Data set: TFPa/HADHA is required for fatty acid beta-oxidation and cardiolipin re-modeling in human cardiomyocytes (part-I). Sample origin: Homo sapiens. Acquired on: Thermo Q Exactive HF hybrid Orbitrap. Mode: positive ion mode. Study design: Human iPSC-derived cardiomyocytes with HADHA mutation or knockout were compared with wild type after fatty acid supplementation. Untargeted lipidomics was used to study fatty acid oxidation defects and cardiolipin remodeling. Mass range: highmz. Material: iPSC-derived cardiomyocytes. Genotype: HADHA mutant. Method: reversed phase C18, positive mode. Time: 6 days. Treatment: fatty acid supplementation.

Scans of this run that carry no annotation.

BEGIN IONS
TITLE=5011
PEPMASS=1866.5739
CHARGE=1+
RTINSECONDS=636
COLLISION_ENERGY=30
1570.7360 7
1526.1146 7
983.8015 11
958.7929 78
957.7817 100
932.7687 61
932.5603 7
931.7708 67
711.0644 7
353.6808 9
304.1983 22
76.9716 7
72.3817 6
END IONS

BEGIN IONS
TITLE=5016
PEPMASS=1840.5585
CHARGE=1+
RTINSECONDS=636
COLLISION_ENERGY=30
958.7917 42
957.7863 41
932.7724 95
931.7703 100
906.7509 22
905.7571 27
711.0364 7
649.5202 9
331.4366 5
304.2025 26
110.6705 5
95.0856 8
93.0701 6
81.0702 9
END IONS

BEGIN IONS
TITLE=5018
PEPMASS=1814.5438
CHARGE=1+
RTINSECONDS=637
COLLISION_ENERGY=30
1586.6252 5
958.7866 5
957.7866 8
932.7752 100
931.7698 98
906.7586 76
905.7559 85
880.7441 5
649.5082 6
304.2322 7
304.1898 7
135.1172 5
95.0854 17
81.0697 6
END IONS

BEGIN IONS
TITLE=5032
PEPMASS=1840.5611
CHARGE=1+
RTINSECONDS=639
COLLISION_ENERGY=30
958.7797 24
957.7761 19
932.7735 100
931.7697 98
906.7537 6
905.7507 16
748.3647 5
714.2032 7
649.5118 6
343.6484 4
311.2429 5
304.2063 30
286.7708 4
210.6154 4
END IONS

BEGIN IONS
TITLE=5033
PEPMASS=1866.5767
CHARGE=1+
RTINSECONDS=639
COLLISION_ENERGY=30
1766.8116 8
1587.1095 7
1078.4749 7
984.7997 10
983.7953 11
958.7927 100
957.7903 100
932.7776 62
931.7712 78
711.0571 7
696.1547 8
304.2022 29
250.2237 7
79.8332 6
END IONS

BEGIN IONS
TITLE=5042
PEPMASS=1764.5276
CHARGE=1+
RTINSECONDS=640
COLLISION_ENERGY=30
958.7885 15
957.7809 19
948.9745 5
932.7746 100
931.7692 98
906.7552 20
905.7547 22
856.7397 15
855.7423 23
714.0657 7
649.5129 6
627.5302 5
304.2132 29
95.0856 6
END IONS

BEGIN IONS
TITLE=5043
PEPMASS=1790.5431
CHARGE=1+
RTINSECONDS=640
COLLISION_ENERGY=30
1221.0739 5
1103.5840 5
984.7980 7
958.7939 62
957.7909 54
932.7751 100
931.7709 93
906.7449 6
882.7557 24
881.7526 38
649.5124 5
304.2296 9
304.1919 9
97.1011 6
END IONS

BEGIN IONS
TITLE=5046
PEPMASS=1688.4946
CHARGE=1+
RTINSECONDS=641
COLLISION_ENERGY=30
882.7608 33
881.7563 28
856.7441 97
855.7404 100
830.7198 10
829.7184 13
599.4987 10
577.5164 7
573.4864 7
304.2253 8
95.1901 3
95.0855 9
85.1011 7
81.0700 7
END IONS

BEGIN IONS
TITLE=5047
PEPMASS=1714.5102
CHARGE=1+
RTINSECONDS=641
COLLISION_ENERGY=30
908.7658 10
907.7662 9
882.7587 99
881.7559 100
856.7451 61
855.7399 63
625.5182 6
600.5017 8
599.4992 18
578.5207 6
577.5244 12
304.2257 5
95.0857 8
81.0700 4
END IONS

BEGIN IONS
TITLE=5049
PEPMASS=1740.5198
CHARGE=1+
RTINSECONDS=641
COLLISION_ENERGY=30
932.7651 9
907.7725 42
906.7555 4
881.7554 100
855.7429 22
713.9403 3
625.5153 8
603.5384 3
599.4963 11
577.5198 6
304.2240 8
304.1816 4
END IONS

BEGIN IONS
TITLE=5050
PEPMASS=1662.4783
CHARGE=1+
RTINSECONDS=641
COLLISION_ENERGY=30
856.7422 100
855.7396 93
830.7283 44
829.7279 53
599.5010 7
573.4832 9
552.5056 5
551.4996 6
547.1368 4
304.2343 8
304.1924 20
114.0124 4
95.0856 7
71.0856 4
END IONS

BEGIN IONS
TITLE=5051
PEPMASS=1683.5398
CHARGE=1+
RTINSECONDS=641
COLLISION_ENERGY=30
1570.5454 4
603.5343 5
578.5206 46
577.5178 100
552.5085 31
551.5031 61
304.2240 8
109.1014 13
97.1012 4
95.0856 21
85.1015 8
83.0857 19
81.0701 15
71.0857 14
END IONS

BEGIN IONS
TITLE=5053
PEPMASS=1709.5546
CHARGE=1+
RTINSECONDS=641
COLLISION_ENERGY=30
604.5370 10
603.5331 31
578.5226 60
577.5187 100
552.5049 15
551.5018 27
304.2183 15
109.1010 16
97.1011 10
95.0856 28
85.1011 12
83.0853 14
81.0700 15
71.0856 11
END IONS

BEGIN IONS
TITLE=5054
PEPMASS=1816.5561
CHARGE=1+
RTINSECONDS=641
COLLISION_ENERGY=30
984.8024 52
983.7993 40
958.7991 100
957.7859 84
932.7692 62
931.7665 57
908.7751 15
907.7666 18
882.7558 15
881.7500 17
714.0073 12
304.2179 53
224.1630 11
110.4643 9
END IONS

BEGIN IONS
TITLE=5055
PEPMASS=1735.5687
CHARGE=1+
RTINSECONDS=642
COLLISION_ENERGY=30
604.5341 37
603.5341 74
578.5226 50
577.5193 100
304.2238 20
265.2527 7
135.1178 7
121.1015 6
109.1012 19
97.1015 6
95.0855 26
85.1011 6
83.0856 17
81.0701 20
END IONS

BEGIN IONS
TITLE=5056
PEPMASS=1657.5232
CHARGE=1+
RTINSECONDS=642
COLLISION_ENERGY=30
849.4979 21
764.3574 20
761.3765 22
711.0947 33
586.3578 20
577.5162 73
551.5042 100
382.7033 25
364.1130 23
339.5682 23
304.2180 97
155.4967 19
100.0850 19
END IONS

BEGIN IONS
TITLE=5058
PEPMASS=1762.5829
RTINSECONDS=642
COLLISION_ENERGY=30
714.0455 5
604.5378 61
603.5339 100
578.5222 28
577.5219 49
304.2159 25
265.2520 9
135.1165 6
121.1011 8
109.1012 8
97.1012 8
95.0854 24
83.0855 15
81.0699 19
END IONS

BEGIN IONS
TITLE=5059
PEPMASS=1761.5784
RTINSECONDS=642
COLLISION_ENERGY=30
711.0453 4
603.5345 100
577.5177 48
304.2245 12
304.1852 5
265.2518 11
135.1163 5
111.1172 3
109.1014 12
97.1013 11
95.0856 18
93.0700 6
83.0858 18
81.0698 20
END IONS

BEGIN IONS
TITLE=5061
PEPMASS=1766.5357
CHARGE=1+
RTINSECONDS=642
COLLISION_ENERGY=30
933.7717 6
908.7754 100
907.7719 95
882.7609 75
881.7563 82
626.5175 7
625.5173 21
604.5381 7
603.5336 11
599.4980 6
577.5205 6
304.2306 7
95.0854 9
81.0696 6
END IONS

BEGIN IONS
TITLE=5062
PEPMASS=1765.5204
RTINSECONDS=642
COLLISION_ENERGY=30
932.7756 100
931.7725 89
906.7454 28
905.7454 28
882.7611 7
856.7386 20
855.7308 9
727.9946 6
711.0919 7
605.5370 13
604.5316 12
458.2310 6
304.2179 29
256.5617 6
END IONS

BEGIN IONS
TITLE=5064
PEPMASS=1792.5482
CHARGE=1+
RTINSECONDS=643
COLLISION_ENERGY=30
958.7960 6
933.7868 13
932.7767 25
931.7643 13
907.7722 100
882.7549 7
881.7555 3
625.5155 12
603.5340 9
304.2021 10
100.8595 5
END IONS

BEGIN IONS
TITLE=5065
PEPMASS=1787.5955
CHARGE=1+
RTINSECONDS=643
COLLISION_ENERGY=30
947.1180 5
711.0992 6
603.5338 100
304.2197 19
221.5897 4
135.1170 9
121.1007 5
120.3307 4
116.9874 4
97.1010 4
95.0857 16
81.0702 10
END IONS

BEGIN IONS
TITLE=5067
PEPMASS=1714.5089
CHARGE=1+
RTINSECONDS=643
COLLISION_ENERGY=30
908.7794 8
907.7669 8
882.7598 100
881.7559 99
856.7442 66
855.7410 69
625.5151 4
600.5025 7
599.5008 14
578.5208 6
577.5182 11
95.0845 8
83.0856 5
81.0700 5
END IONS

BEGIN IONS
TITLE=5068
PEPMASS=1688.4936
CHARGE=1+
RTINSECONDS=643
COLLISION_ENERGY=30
882.7601 34
881.7545 28
856.7435 100
855.7405 97
830.7237 10
829.7255 14
600.4997 6
599.4973 11
578.5190 4
577.5170 6
573.4817 5
109.1012 4
95.0856 6
81.0696 4
END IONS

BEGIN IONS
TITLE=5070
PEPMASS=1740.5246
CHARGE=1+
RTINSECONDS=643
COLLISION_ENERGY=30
908.7761 35
907.7731 35
882.7595 98
881.7567 100
856.7438 17
855.7411 21
625.5186 12
603.5351 7
600.5054 7
599.5007 14
577.5181 12
95.0853 10
83.0856 6
81.0700 7
END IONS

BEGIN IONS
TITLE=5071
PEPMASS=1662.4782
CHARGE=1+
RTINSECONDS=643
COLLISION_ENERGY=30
1570.6144 8
856.7428 90
855.7431 100
830.7251 48
829.7277 45
600.4988 7
577.5228 7
573.4884 11
551.5073 9
304.2115 32
236.6037 6
154.4369 7
111.6014 6
71.0857 7
END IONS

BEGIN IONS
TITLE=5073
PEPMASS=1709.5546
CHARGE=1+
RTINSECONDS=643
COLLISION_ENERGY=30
604.5355 18
603.5348 32
578.5224 51
577.5189 100
552.5050 13
551.5022 26
265.2520 8
109.1012 12
97.1012 8
95.0855 22
85.1013 7
83.0855 12
81.0698 16
71.0857 9
END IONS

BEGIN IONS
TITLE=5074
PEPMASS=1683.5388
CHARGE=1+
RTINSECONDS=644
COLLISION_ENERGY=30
603.5304 10
578.5231 51
577.5181 100
552.5085 33
551.5027 62
304.2184 10
239.2362 5
123.1169 9
109.1011 11
95.0854 24
85.1010 9
83.0856 15
81.0699 16
71.0856 10
END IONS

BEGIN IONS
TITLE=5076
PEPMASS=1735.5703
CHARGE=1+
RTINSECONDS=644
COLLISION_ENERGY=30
604.5375 39
603.5336 71
578.5222 54
577.5184 100
551.5017 11
265.2522 12
135.1168 10
121.1010 12
109.1012 15
97.1013 13
95.0856 26
83.0855 15
81.0699 20
71.0856 9
END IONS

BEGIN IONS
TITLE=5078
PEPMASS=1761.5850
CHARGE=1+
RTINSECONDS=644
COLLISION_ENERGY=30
604.5375 50
603.5344 100
578.5225 24
577.5193 47
304.1974 6
265.2521 10
135.1171 9
121.1015 12
109.1010 10
97.1014 11
95.0856 20
93.0700 5
83.0856 15
81.0699 17
END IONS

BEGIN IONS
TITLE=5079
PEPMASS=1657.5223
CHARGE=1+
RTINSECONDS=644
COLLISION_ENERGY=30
1533.8842 28
996.4586 27
711.0396 28
604.9879 25
577.5215 27
552.5070 33
551.4996 100
508.3893 27
500.9705 25
304.2001 92
238.3198 26
172.4113 28
172.0190 28
119.0028 25
END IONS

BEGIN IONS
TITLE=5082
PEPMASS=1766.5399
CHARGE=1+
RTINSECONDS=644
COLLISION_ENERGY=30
908.7756 96
907.7723 100
882.7596 67
881.7563 74
626.5207 9
625.5168 19
604.5384 6
603.5347 14
599.4997 8
577.5176 7
97.1012 5
95.0856 9
83.0856 7
81.0699 7
END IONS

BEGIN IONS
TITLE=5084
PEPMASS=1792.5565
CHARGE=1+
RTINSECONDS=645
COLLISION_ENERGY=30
934.7780 8
933.7894 9
908.7760 100
907.7720 93
882.7582 5
881.7526 4
626.5168 9
625.5161 17
604.5358 6
603.5343 14
304.2188 5
95.0856 8
83.0855 5
81.0701 6
END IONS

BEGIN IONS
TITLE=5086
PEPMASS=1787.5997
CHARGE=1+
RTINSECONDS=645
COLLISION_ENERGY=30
629.5460 4
604.5388 53
603.5339 100
304.2208 13
265.2535 10
135.1167 8
121.1010 10
111.1166 5
109.1012 10
97.1011 10
95.0856 19
93.0698 4
83.0855 16
81.0700 16
END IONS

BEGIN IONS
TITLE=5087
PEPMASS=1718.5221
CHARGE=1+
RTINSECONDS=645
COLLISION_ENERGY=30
885.7648 20
884.7725 85
883.7599 100
882.7518 49
858.7521 46
857.7412 62
856.7433 60
768.1866 13
622.6522 11
620.3343 15
304.2232 50
242.4683 14
232.3345 13
99.1190 12
END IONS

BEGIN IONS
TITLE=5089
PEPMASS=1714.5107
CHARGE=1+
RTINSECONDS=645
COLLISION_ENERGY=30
908.7742 7
907.7736 7
882.7599 98
881.7562 100
856.7438 65
855.7415 69
625.5140 5
600.5042 8
599.4984 12
578.5272 5
577.5179 12
95.0855 7
83.0855 4
81.0699 3
END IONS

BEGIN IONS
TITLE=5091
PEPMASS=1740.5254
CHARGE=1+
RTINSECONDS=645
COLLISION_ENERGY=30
908.7758 39
907.7737 39
882.7602 100
881.7570 99
856.7449 19
855.7413 20
625.5164 7
603.5356 6
600.5062 6
599.5015 10
577.5189 10
95.0855 10
83.0858 6
81.0699 7
END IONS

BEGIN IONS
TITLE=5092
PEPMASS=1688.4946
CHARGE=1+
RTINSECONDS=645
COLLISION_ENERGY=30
882.7612 29
881.7601 23
856.7432 100
855.7413 97
830.7219 5
829.7297 10
600.5039 3
599.4980 11
577.5215 9
573.4838 4
304.2042 14
109.1013 3
95.0853 3
END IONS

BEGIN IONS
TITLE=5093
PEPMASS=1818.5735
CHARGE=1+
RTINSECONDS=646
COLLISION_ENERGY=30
959.7960 11
934.7924 100
933.7916 91
908.7769 54
907.7655 58
304.2184 30
276.4633 7
153.3127 6
119.4565 7
104.5124 7
END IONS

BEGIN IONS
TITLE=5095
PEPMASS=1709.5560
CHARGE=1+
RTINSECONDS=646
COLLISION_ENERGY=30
604.5381 19
603.5364 30
578.5231 51
577.5184 100
552.5050 9
551.5040 27
304.2052 16
109.1012 12
97.1014 9
95.0854 19
85.1013 5
83.0855 13
81.0700 13
71.0855 9
END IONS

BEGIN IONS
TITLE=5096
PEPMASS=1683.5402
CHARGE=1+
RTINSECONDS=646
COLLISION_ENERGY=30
1654.2755 22
932.5311 24
711.1071 24
578.5196 72
577.5182 100
552.5078 23
551.5037 78
481.9263 20
304.2009 90
218.3460 22
167.4218 22
119.9217 19
115.0158 23
73.1052 21
END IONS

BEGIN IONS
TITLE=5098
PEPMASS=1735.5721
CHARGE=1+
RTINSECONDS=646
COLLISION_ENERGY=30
604.5367 41
603.5338 79
578.5215 51
577.5184 100
551.4985 10
135.1164 9
123.1164 11
121.1008 11
109.1011 15
97.1015 15
95.0855 34
83.0857 17
81.0700 27
71.0855 11
END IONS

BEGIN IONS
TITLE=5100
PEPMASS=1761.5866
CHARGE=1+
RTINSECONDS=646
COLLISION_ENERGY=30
605.5480 7
604.5374 55
603.5344 100
578.5210 26
577.5182 43
304.2080 9
265.2511 10
135.1165 9
121.1015 10
109.1011 13
97.1013 11
95.0857 25
83.0857 15
81.0700 13
END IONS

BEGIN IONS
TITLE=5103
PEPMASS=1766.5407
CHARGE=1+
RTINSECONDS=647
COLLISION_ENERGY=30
908.7755 100
907.7722 96
882.7600 71
881.7563 71
626.5238 7
625.5159 12
604.5395 5
603.5338 10
599.4990 7
577.5164 5
100.9706 4
95.0854 8
83.0855 5
81.0699 6
END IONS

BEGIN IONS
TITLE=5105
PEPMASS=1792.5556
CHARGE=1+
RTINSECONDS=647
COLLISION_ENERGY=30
934.7920 17
933.7878 15
908.7755 100
907.7724 95
882.7576 6
881.7609 8
626.5221 6
625.5151 12
604.5373 4
603.5355 7
100.8590 3
95.0858 5
83.0856 4
81.0699 4
END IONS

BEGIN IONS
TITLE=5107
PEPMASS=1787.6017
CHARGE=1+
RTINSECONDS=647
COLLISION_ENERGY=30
629.5489 10
604.5367 42
603.5347 100
601.5184 13
577.5202 10
304.2214 10
265.2528 6
121.1013 12
109.1015 13
97.1016 11
95.0855 23
93.0701 10
83.0856 18
81.0699 25
END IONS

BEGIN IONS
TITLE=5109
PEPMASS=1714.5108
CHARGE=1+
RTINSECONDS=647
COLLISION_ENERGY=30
908.7572 6
882.7604 100
881.7562 87
881.5715 7
856.7458 47
855.7421 57
603.5333 6
599.5032 8
304.2099 24
268.0266 5
192.7823 5
121.0206 4
98.1338 5
71.0855 6
END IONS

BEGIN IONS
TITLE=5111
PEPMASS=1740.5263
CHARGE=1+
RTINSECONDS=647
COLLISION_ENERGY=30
908.7764 42
907.7704 37
882.7599 95
881.7555 100
856.7455 15
855.7430 18
625.5161 10
603.5361 3
600.5073 3
599.4986 8
304.1966 9
97.1011 3
95.0854 6
81.0698 6
END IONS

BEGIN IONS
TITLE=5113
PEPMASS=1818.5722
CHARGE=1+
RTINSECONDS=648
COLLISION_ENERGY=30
960.8031 4
934.7935 100
933.7877 93
908.7751 63
907.7715 81
710.9749 4
651.5292 4
626.5135 3
625.5156 4
304.2261 6
141.4222 3
97.1008 3
95.0852 6
81.0699 4
END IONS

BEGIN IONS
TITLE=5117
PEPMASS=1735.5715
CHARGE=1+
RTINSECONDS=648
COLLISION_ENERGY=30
1570.8445 23
1374.3801 20
1135.0627 19
747.2683 18
603.5317 78
577.5167 39
304.2144 100
148.5780 20
135.1161 18
134.0665 20
114.0333 18
111.3073 19
95.0851 32
90.1173 19
END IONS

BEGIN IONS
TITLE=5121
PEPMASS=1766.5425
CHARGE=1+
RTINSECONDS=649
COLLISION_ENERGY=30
934.7864 11
933.7782 11
908.7746 100
907.7736 87
882.7574 69
881.7567 59
626.5135 4
625.5134 5
599.5063 4
304.2093 13
100.9715 3
95.0854 11
81.0697 6
END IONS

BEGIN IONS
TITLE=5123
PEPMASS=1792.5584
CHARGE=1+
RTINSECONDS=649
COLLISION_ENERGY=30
934.7875 34
933.7880 30
908.7753 99
907.7719 100
882.7568 18
881.7555 17
625.5192 6
304.2177 13
END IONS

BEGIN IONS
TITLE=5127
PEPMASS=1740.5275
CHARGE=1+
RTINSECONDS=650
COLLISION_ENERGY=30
908.7724 75
907.9589 8
907.7767 63
882.7598 100
881.7515 91
856.7487 28
855.7358 16
735.3863 8
304.2199 35
192.3746 7
164.1255 8
99.9634 8
73.5579 7
71.8251 6
END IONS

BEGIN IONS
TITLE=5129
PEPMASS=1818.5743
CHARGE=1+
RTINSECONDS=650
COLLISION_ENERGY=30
960.8052 19
959.7970 14
934.7902 100
933.7866 89
908.7771 70
907.7695 72
711.0300 4
651.5370 5
625.5184 3
304.2030 17
103.7495 4
95.0854 5
83.0856 5
81.0700 3
END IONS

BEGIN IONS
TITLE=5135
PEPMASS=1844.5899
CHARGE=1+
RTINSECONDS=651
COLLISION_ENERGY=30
1487.1713 4
960.8059 33
959.8049 30
949.6507 5
934.7924 100
933.7862 74
908.7715 16
907.7637 19
898.5213 4
735.6685 5
434.0027 5
304.2270 9
304.1909 7
81.0697 5
END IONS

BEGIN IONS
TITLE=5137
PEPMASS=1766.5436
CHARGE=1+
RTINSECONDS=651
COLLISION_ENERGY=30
1341.6073 8
934.7864 52
933.9802 8
933.7981 45
908.7716 89
907.7713 100
882.7575 51
881.7569 61
856.7524 8
599.4898 11
308.1828 8
304.2368 9
304.1960 32
95.0854 9
END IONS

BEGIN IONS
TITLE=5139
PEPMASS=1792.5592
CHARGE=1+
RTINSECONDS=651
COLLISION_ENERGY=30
960.7958 9
959.7940 7
934.7927 79
933.7869 76
908.7754 100
907.7687 76
882.7419 33
881.7585 25
445.8610 4
304.1938 14
264.5473 4
231.0634 4
201.1514 5
109.7797 5
END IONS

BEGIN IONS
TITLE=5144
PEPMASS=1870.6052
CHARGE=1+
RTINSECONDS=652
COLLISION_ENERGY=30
960.8056 96
959.7987 100
959.5795 8
934.7927 85
933.7847 78
677.5400 7
603.5383 6
601.3845 6
371.1577 5
317.6612 6
304.2222 17
262.6438 5
152.5128 5
145.0214 5
END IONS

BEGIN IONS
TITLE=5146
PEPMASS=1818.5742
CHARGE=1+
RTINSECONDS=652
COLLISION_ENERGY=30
960.7961 25
959.8018 21
934.7927 100
933.7878 93
908.7728 65
907.7747 66
881.7535 6
651.5267 4
625.5219 4
304.2237 9
304.1856 6
191.4237 4
95.0855 7
81.0697 4
END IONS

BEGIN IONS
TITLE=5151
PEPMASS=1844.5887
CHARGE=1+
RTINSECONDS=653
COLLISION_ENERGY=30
1519.9467 4
960.8079 34
959.8054 31
934.7938 100
933.7880 98
908.7704 19
907.7675 20
677.5438 3
651.5305 11
630.5538 4
304.2276 6
95.0855 3
93.0700 3
END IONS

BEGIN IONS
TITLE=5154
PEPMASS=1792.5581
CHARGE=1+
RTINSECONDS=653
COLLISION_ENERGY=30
1686.9949 19
934.7817 87
933.7836 85
908.7790 100
907.7606 81
899.4317 14
651.5339 16
368.0068 15
306.5722 14
306.5239 16
304.2279 43
242.8361 15
138.0106 15
88.5016 14
END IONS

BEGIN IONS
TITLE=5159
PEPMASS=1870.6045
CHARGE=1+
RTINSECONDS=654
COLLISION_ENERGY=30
960.8052 100
959.8041 99
934.7903 80
933.7856 83
863.5967 4
678.5507 6
678.2638 4
677.5431 18
655.5638 5
625.5159 5
304.2415 5
304.2001 23
95.0852 5
79.0548 4
END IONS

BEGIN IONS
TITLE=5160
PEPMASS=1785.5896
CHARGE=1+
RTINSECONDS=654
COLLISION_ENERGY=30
934.7925 100
933.7886 86
894.1135 4
875.7867 17
874.7855 18
847.2132 4
776.3931 4
714.2344 6
345.9845 4
304.2315 9
304.1898 17
160.8661 5
106.8501 4
103.8609 4
END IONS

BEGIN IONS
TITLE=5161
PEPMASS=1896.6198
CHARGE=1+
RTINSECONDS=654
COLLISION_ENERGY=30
1229.5454 7
960.8021 100
959.8034 94
711.0810 7
710.9553 7
594.9079 6
587.7786 7
586.8709 6
404.4277 5
304.2157 28
197.0242 6
112.1909 6
103.4628 5
80.3014 6
END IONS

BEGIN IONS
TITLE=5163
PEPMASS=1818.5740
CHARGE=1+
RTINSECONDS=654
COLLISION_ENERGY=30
1804.6669 11
1491.2147 12
1242.0145 13
960.7996 20
934.7926 83
933.7906 100
931.0530 12
908.7695 49
907.7689 58
711.1293 14
710.9988 14
678.5433 11
651.5346 11
304.2251 25
END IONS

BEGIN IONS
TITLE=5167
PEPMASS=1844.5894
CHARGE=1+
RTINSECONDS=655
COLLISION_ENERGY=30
1763.4451 5
1433.8914 4
960.7960 26
959.8000 32
934.7923 98
933.7885 100
911.9122 5
908.7699 24
907.7680 17
609.3555 4
304.2306 8
304.1940 15
211.2927 5
144.6013 4
END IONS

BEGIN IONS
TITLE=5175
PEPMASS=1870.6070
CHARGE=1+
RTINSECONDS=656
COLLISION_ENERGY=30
1829.7307 8
1191.3284 8
960.8030 100
959.8036 93
934.7911 67
933.7879 77
304.2306 14
304.1943 26
292.7728 7
278.1762 8
207.3275 7
157.1860 9
87.3606 8
END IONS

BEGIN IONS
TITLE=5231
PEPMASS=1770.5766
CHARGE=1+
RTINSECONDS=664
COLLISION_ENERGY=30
1537.5007 4
936.7990 19
935.8049 24
910.7905 100
910.5992 5
909.7872 93
884.7776 62
883.7718 68
714.0275 5
628.5315 4
627.5331 6
605.5396 4
304.2010 20
95.0859 5
END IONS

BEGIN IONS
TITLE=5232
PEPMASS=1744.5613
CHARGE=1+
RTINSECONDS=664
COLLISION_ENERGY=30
910.7885 55
909.7897 54
884.7762 97
883.7738 100
858.7538 17
857.7588 22
714.0892 4
627.5299 6
601.5242 4
599.5049 5
577.5185 5
304.2096 21
95.0854 5
81.0699 5
END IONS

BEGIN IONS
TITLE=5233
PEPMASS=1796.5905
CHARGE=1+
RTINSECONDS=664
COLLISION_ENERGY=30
936.8093 51
935.8066 55
910.7919 100
909.7874 98
884.7747 22
883.7744 33
653.5439 5
627.5272 5
625.5104 4
577.5161 4
304.1949 11
260.8186 4
225.7761 4
81.0700 6
END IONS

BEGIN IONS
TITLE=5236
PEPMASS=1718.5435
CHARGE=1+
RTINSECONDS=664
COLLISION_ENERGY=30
884.7773 100
883.7731 91
858.7592 48
857.7560 52
714.1569 4
605.5482 3
601.5160 5
579.5294 5
304.2058 18
108.6136 4
95.0855 4
85.1014 5
81.0704 4
71.0854 5
END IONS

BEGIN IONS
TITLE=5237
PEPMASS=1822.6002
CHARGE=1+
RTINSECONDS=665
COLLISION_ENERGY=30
1423.6985 4
960.8112 5
935.8040 100
934.7883 7
909.7896 77
631.5615 5
524.1989 4
304.1942 16
217.8749 4
130.8533 3
120.9396 4
112.1072 5
106.9394 4
94.8081 4
END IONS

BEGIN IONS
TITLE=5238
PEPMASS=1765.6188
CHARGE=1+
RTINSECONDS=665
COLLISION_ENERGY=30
631.5646 38
606.5535 59
605.5511 100
603.5363 46
580.5377 12
579.5333 42
578.5202 34
577.5159 58
304.2101 46
109.1011 28
95.0856 39
83.0860 20
81.0700 33
71.0858 12
END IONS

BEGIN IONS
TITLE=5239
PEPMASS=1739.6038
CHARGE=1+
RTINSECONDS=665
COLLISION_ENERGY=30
606.5530 62
605.5510 100
580.5375 46
579.5333 88
578.5238 34
577.5211 72
551.4995 23
304.1923 13
109.1010 11
97.1013 12
95.0856 31
85.1012 12
81.0699 23
71.0856 12
END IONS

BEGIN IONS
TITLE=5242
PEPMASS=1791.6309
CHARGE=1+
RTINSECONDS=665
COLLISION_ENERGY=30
632.5685 23
631.5650 57
606.5541 63
605.5512 100
604.5377 37
603.5346 59
577.5184 36
304.2137 30
121.1012 21
109.1012 26
97.1013 25
95.0854 42
83.0852 36
81.0701 28
END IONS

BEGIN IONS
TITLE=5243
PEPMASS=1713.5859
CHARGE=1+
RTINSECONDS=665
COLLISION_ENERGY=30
606.5500 24
605.5486 38
580.5368 69
579.5336 100
578.5215 17
577.5171 17
552.5078 20
551.4999 46
304.1949 36
109.1014 15
95.0857 21
83.0857 18
81.0701 14
71.0857 16
END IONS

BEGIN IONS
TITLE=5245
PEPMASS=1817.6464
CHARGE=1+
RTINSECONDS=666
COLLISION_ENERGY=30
632.5715 54
631.5654 100
606.5502 36
605.5483 75
604.5354 45
603.5350 74
304.2071 30
135.1172 9
121.1010 10
109.1014 27
97.1015 14
95.0855 30
83.0856 27
81.0699 31
END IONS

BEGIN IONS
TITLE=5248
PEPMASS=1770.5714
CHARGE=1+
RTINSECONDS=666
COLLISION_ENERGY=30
936.8091 8
935.7986 8
910.7906 100
909.7876 90
884.7755 61
883.7723 65
628.5413 5
627.5322 10
625.5125 5
605.5517 9
599.4982 5
109.1011 5
95.0857 8
81.0698 6
END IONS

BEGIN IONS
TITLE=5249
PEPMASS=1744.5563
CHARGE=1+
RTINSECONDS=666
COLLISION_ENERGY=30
910.7910 40
909.7869 35
884.7752 94
883.7722 100
858.7592 12
857.7571 15
627.5316 6
605.5454 7
601.5148 5
599.4957 5
579.5342 5
304.2073 6
95.0855 8
71.0856 5
END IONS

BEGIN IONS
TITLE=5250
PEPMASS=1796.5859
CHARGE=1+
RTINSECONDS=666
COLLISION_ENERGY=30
936.8062 32
935.8026 28
910.7913 100
909.7874 94
884.7771 13
883.7733 14
628.5346 3
627.5319 7
625.5145 4
605.5508 6
603.5345 3
101.1945 4
95.0856 5
81.0699 3
END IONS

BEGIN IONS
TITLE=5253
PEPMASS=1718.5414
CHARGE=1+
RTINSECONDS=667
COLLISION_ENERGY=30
884.7761 100
883.7728 97
858.7570 52
857.7554 57
601.5155 9
579.5315 8
304.2048 12
95.0855 6
71.0856 7
END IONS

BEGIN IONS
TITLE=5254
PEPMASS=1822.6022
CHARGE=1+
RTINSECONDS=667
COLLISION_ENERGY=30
962.8135 4
961.8091 4
936.8051 95
935.8034 100
910.7896 59
909.7873 66
653.5413 8
631.5648 4
627.5315 4
626.5140 4
625.5172 9
605.5500 7
304.2044 9
95.0856 8
END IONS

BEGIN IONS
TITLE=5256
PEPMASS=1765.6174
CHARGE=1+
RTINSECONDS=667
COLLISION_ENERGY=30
631.5674 12
606.5536 48
605.5501 100
604.5383 17
603.5350 38
580.5361 19
579.5334 34
578.5239 20
577.5184 44
109.1013 13
97.1013 11
95.0855 21
83.0855 15
81.0699 18
END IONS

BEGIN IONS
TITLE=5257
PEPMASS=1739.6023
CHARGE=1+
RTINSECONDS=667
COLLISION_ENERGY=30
606.5534 56
605.5497 100
603.5322 16
580.5369 50
579.5341 89
578.5215 32
577.5182 73
109.1015 18
97.1012 18
95.0855 39
85.1012 17
83.0856 18
81.0698 30
71.0857 20
END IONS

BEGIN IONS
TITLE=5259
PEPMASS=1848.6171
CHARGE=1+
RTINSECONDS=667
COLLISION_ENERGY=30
1275.9503 10
962.8132 52
961.8167 45
936.8074 88
935.8044 100
910.7868 17
909.7837 11
753.1210 9
711.0334 11
406.1589 11
304.2176 36
278.3813 9
101.2112 9
81.0700 11
END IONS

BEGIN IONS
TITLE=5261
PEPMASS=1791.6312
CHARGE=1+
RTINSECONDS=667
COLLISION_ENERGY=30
632.5685 14
631.5657 29
606.5529 52
605.5498 100
604.5399 26
603.5342 50
577.5219 15
304.2034 13
121.1012 11
109.1010 12
97.1010 18
95.0856 23
83.0855 18
81.0699 19
END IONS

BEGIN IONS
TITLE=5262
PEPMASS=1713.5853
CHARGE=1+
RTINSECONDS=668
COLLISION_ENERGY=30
606.5494 30
605.5488 33
580.5375 49
579.5350 100
578.5226 24
577.5221 49
552.5045 11
551.5030 38
304.2115 31
109.1016 11
95.0858 26
83.0854 8
81.0706 10
71.0857 9
END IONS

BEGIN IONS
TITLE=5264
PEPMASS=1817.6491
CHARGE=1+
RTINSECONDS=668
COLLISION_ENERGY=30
632.5679 55
631.5662 100
606.5519 40
605.5478 75
604.5403 51
603.5352 83
577.5159 7
304.2089 36
265.2517 11
135.1169 8
97.1015 8
95.0856 33
83.0856 13
81.0699 24
END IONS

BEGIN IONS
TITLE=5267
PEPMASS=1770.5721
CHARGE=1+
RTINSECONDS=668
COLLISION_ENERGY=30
936.8074 6
935.8135 5
910.7912 100
909.7878 98
884.7756 70
883.7720 73
628.5377 5
627.5302 10
625.5182 4
605.5494 7
599.5046 5
95.0856 7
83.0856 4
81.0699 6
END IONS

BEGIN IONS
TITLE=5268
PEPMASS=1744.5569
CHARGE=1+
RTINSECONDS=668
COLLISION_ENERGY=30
910.7896 40
909.7866 33
884.7754 94
883.7722 100
858.7631 10
857.7612 13
627.5280 6
605.5507 4
601.5167 4
599.5018 4
577.5172 5
304.2139 4
95.0855 5
71.0856 4
END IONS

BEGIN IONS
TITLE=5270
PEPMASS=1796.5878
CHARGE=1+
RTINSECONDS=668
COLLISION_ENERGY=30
936.8066 29
935.8036 27
910.7906 100
909.7872 98
884.7734 12
883.7724 13
628.5377 5
627.5328 8
625.5145 7
605.5489 7
101.0828 4
95.0855 6
83.0855 4
81.0698 4
END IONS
